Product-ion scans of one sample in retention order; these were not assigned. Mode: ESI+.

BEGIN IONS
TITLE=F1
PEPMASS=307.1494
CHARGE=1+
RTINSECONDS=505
175.039 14
271.132 12
289.143 100
END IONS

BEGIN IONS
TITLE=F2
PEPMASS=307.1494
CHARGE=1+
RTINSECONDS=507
175.039 16
187.039 5
271.132 14
289.143 100
END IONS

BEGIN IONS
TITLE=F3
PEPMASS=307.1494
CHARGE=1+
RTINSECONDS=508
175.039 12
187.038 6
271.133 13
289.143 100
END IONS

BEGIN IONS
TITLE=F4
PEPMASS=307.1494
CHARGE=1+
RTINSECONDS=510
175.039 15
187.039 5
189.054 4
271.132 11
289.143 100
END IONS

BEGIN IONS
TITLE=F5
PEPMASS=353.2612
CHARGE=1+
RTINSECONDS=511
181.147 5
353.266 100
END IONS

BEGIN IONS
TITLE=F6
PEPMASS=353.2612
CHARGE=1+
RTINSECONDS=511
134.992 57
233.132 100
299.203 12
END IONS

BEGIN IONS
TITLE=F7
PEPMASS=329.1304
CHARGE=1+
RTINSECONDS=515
75.025 4
311.124 51
311.743 5
329.134 100
END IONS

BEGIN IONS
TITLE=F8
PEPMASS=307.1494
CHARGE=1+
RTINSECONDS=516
175.039 13
187.038 5
271.133 14
289.144 100
END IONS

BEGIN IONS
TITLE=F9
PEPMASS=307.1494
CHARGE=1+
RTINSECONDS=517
175.039 15
187.038 5
271.133 11
289.144 100
END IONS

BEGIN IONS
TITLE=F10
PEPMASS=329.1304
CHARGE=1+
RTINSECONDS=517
57.073 6
60.043 25
75.025 9
287.138 25
311.125 100
END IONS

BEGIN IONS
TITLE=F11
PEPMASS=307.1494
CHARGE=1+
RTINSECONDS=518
175.039 12
271.132 11
289.144 100
END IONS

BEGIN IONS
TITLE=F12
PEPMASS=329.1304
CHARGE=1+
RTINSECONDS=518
311.127 65
329.134 100
END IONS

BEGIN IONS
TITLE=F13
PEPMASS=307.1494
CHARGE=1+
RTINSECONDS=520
175.039 15
187.038 5
271.132 14
289.144 100
END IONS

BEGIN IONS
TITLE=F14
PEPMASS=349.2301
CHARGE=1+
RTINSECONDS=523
195.098 9
209.115 7
235.130 55
236.130 2
249.145 11
261.184 2
331.186 14
349.234 100
END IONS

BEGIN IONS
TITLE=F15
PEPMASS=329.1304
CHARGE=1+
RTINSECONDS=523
55.053 6
58.038 6
83.048 10
95.085 19
131.083 5
137.130 20
163.149 8
311.125 100
329.134 65
END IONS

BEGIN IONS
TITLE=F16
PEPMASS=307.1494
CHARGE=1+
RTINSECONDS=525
175.039 15
187.039 4
271.133 13
289.143 100
END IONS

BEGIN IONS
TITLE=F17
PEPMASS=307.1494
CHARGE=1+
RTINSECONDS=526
175.039 12
271.132 15
289.143 100
END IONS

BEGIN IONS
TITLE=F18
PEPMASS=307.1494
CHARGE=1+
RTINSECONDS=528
175.039 11
187.037 8
271.133 13
289.144 100
END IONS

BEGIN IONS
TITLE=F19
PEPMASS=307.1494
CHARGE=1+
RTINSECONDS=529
175.039 16
187.039 7
271.133 12
289.144 100
END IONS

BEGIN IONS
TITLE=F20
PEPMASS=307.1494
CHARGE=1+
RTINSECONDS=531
175.039 13
187.041 5
271.132 14
289.143 100
END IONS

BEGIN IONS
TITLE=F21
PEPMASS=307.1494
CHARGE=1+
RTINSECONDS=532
175.039 11
271.133 10
289.144 100
END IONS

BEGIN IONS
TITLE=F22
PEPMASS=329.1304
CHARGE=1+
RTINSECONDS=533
311.127 100
311.572 10
END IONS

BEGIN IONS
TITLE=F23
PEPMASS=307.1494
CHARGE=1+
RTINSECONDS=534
175.039 12
187.039 5
271.133 10
289.143 100
END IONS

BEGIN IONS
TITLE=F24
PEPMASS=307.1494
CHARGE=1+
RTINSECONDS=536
175.039 13
189.054 5
271.132 12
289.143 100
END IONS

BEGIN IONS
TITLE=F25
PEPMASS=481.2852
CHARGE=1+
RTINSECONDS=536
169.124 11
283.815 5
355.224 100
481.289 16
END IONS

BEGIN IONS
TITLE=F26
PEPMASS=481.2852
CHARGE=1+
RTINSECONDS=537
57.068 14
149.058 6
199.098 4
323.165 7
355.223 100
355.414 10
END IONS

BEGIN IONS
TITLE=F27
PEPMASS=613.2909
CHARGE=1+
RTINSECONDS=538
226.953 4
261.149 4
289.143 20
301.144 100
307.153 24
317.139 13
319.153 12
335.146 6
577.278 10
595.289 23
596.294 5
END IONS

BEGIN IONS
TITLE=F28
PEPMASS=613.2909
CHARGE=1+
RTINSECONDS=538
55.054 9
57.069 6
163.039 5
175.041 5
186.221 8
187.040 12
201.053 5
203.033 37
205.047 5
205.159 6
215.033 12
217.051 17
243.067 6
261.148 27
289.143 37
301.143 100
317.138 30
559.266 12
END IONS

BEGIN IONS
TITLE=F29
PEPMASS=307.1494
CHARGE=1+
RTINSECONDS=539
175.038 12
187.037 5
271.133 13
289.143 100
END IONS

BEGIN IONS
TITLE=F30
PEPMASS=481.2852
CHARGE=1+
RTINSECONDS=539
105.073 8
124.083 30
195.116 17
293.177 6
325.200 10
340.356 15
355.224 100
355.284 4
END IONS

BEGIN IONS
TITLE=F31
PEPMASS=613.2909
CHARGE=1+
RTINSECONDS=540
261.148 6
289.143 17
301.143 100
307.153 19
317.138 12
319.155 8
577.275 8
595.291 34
596.300 6
END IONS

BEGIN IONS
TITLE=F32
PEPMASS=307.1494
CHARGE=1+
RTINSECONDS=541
175.039 14
187.038 4
271.132 18
289.143 100
END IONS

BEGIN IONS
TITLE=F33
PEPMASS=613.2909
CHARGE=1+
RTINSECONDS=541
101.070 12
289.144 14
301.143 100
307.152 16
317.139 9
319.152 12
577.281 9
595.289 28
613.299 22
END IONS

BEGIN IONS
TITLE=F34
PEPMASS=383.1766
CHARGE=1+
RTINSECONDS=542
85.102 10
281.961 14
383.182 100
END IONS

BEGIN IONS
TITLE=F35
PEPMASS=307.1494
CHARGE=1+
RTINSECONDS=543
175.039 12
187.037 4
189.055 5
271.132 10
289.143 100
END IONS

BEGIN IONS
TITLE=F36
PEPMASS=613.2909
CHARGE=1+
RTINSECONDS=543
186.220 6
289.142 12
301.143 100
307.153 12
317.137 10
319.154 9
577.274 6
595.288 28
END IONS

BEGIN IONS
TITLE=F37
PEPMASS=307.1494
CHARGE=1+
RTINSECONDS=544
175.039 13
271.132 13
289.143 100
END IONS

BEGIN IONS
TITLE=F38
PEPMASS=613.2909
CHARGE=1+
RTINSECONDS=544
289.143 12
301.143 100
307.152 14
317.137 9
319.151 6
577.280 9
595.288 24
613.297 22
END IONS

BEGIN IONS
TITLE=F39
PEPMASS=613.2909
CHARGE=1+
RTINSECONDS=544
109.100 5
127.112 8
135.043 7
187.039 4
189.054 5
203.033 42
217.051 12
227.071 7
229.047 5
261.149 11
273.148 4
277.142 5
289.143 29
299.130 9
301.143 100
302.148 5
317.137 39
559.268 6
END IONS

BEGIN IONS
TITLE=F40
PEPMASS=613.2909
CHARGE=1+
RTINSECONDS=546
203.033 5
261.148 7
289.142 21
301.143 100
302.145 5
307.153 28
317.138 10
319.152 13
577.275 9
595.289 32
END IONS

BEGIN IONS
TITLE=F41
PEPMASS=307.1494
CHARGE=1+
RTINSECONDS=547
175.039 12
187.038 4
201.054 4
271.133 10
289.143 100
END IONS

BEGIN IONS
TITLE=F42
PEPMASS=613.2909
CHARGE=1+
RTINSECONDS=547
134.091 12
186.224 38
191.056 8
301.144 54
307.153 9
319.158 13
577.290 8
595.285 100
596.294 4
609.530 8
END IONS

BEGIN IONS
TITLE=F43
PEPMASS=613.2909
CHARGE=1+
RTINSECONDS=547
186.223 11
289.144 16
301.143 100
307.153 11
317.136 12
319.153 8
577.278 6
595.287 27
596.292 4
613.296 25
END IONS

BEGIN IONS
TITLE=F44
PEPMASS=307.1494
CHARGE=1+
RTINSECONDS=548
175.038 13
187.038 5
201.054 5
271.133 11
289.143 100
END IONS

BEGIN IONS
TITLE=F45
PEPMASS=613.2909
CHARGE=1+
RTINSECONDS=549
186.219 5
289.141 11
299.125 5
301.143 100
307.153 12
317.136 12
319.150 5
569.304 4
577.274 11
595.288 30
END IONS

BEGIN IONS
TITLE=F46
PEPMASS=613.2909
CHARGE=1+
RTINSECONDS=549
55.055 5
119.083 10
127.112 7
161.059 5
163.070 7
175.035 5
186.220 10
187.040 14
203.033 45
203.068 9
217.048 20
259.129 5
261.147 14
289.144 19
301.143 100
317.139 35
318.141 10
559.273 9
END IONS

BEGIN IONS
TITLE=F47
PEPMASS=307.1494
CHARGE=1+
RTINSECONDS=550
175.039 13
187.039 5
271.133 12
289.144 100
END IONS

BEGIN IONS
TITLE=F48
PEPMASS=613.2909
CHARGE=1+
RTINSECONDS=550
289.143 16
299.126 6
301.143 100
302.146 6
307.155 17
317.137 10
319.151 10
595.287 24
END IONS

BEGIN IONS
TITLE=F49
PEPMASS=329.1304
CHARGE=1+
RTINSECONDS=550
118.075 13
311.127 100
329.133 33
END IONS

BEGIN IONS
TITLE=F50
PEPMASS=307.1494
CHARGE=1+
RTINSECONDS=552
175.039 19
187.037 5
203.068 5
271.132 16
289.143 100
END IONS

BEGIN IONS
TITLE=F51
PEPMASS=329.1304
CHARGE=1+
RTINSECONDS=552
117.071 10
293.243 5
311.126 100
END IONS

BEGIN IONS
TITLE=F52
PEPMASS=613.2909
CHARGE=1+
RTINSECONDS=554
186.220 100
234.048 29
301.154 6
321.168 15
324.166 9
364.080 11
577.281 9
581.532 12
595.239 9
595.290 98
596.277 9
610.147 8
END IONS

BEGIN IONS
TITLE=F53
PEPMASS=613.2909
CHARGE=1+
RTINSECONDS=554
137.127 4
186.223 8
201.053 4
289.144 15
301.143 100
302.151 5
307.152 27
317.137 13
319.152 10
427.286 6
577.278 12
595.291 50
596.302 4
END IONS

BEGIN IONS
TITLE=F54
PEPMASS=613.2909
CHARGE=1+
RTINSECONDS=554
127.112 21
135.045 12
151.040 12
163.038 14
177.018 19
181.048 14
186.223 18
189.051 16
203.034 42
217.051 23
255.101 13
257.075 13
261.145 20
289.141 59
299.131 28
301.143 100
307.153 19
317.136 51
END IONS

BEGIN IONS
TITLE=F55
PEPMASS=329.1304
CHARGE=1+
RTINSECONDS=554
118.075 12
206.088 14
311.122 23
329.134 100
END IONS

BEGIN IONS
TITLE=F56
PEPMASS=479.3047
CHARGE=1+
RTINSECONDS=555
44.048 19
98.985 20
124.935 21
247.143 7
276.916 10
314.060 4
433.310 100
END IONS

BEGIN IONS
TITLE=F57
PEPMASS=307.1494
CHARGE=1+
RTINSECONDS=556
175.039 14
271.132 14
289.143 100
END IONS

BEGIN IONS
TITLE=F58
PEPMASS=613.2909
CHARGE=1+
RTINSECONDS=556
186.219 23
289.145 16
301.139 51
307.153 28
308.159 13
454.718 15
595.293 100
END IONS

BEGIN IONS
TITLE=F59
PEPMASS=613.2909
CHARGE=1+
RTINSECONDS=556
186.219 6
289.145 46
301.143 100
307.152 23
317.142 6
319.151 9
577.282 8
595.290 28
END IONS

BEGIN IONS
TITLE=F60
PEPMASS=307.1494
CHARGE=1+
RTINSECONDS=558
175.039 18
187.037 6
201.053 5
271.132 17
289.143 100
END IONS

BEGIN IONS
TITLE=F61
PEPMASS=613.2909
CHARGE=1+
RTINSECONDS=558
101.069 3
186.218 5
301.141 12
307.153 6
577.278 1
592.307 4
595.293 14
609.789 2
613.300 100
END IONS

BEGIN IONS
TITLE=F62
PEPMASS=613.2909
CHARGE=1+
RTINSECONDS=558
101.073 7
186.219 8
203.034 5
231.104 10
289.143 18
299.134 6
301.143 100
302.145 9
307.154 22
317.139 6
319.152 13
577.281 11
578.270 6
595.289 36
613.295 29
END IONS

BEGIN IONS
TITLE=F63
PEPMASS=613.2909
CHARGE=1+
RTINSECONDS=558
67.054 10
95.084 18
147.040 9
175.035 7
187.040 15
201.048 10
203.033 48
205.046 12
205.158 8
217.046 17
227.069 7
231.133 7
261.146 10
289.144 21
299.128 12
301.143 100
302.146 12
317.137 40
END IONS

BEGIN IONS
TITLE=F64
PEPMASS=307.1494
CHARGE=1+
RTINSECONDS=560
175.039 12
189.053 5
201.054 5
271.133 14
289.143 100
END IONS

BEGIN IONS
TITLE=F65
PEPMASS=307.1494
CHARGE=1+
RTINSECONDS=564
175.039 12
187.038 6
271.132 13
289.143 100
END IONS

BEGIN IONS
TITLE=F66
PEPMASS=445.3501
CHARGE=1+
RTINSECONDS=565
57.069 7
147.113 5
195.114 6
221.134 5
226.147 7
235.149 4
249.163 5
263.157 5
264.211 5
266.176 19
277.170 5
293.202 11
305.200 100
306.206 4
308.226 9
319.220 8
320.222 56
401.289 8
END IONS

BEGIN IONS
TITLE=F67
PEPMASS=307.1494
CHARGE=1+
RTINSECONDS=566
175.039 18
187.040 5
271.132 20
289.143 100
END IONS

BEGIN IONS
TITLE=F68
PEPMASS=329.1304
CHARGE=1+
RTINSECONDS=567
117.078 7
286.225 37
286.288 6
287.230 10
311.127 100
END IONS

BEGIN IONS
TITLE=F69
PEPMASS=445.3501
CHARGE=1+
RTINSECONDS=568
42.032 9
56.049 6
161.116 6
168.094 6
185.121 6
215.151 9
223.142 20
251.152 8
262.159 15
266.176 24
280.191 17
290.179 5
293.202 6
305.201 74
319.208 6
320.226 100
402.314 8
END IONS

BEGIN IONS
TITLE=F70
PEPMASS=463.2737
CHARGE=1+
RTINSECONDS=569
60.043 1
72.082 1
355.222 10
365.129 1
386.242 1
417.293 1
460.707 2
463.280 100
END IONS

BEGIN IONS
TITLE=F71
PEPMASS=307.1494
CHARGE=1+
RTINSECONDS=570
175.038 14
187.038 4
189.055 4
271.132 14
289.143 100
END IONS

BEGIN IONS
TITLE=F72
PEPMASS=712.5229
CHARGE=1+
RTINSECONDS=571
514.454 11
532.472 44
533.471 6
550.483 10
694.523 100
695.523 10
END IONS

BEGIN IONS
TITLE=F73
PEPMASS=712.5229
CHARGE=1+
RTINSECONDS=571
97.103 4
238.217 9
245.225 9
262.250 13
276.266 16
352.287 5
374.307 6
468.448 5
484.449 4
495.317 5
496.454 11
502.461 7
514.461 29
516.477 17
532.470 71
533.472 5
694.524 100
695.525 8
END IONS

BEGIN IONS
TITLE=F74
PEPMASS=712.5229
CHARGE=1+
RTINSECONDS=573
140.067 4
277.250 5
514.461 14
532.474 49
533.135 5
533.477 7
550.476 5
671.290 5
694.522 100
695.528 16
END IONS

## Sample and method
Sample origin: Penicillium atrosanguineum
Mass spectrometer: 6545 Q-TOF LC/MS
Preparation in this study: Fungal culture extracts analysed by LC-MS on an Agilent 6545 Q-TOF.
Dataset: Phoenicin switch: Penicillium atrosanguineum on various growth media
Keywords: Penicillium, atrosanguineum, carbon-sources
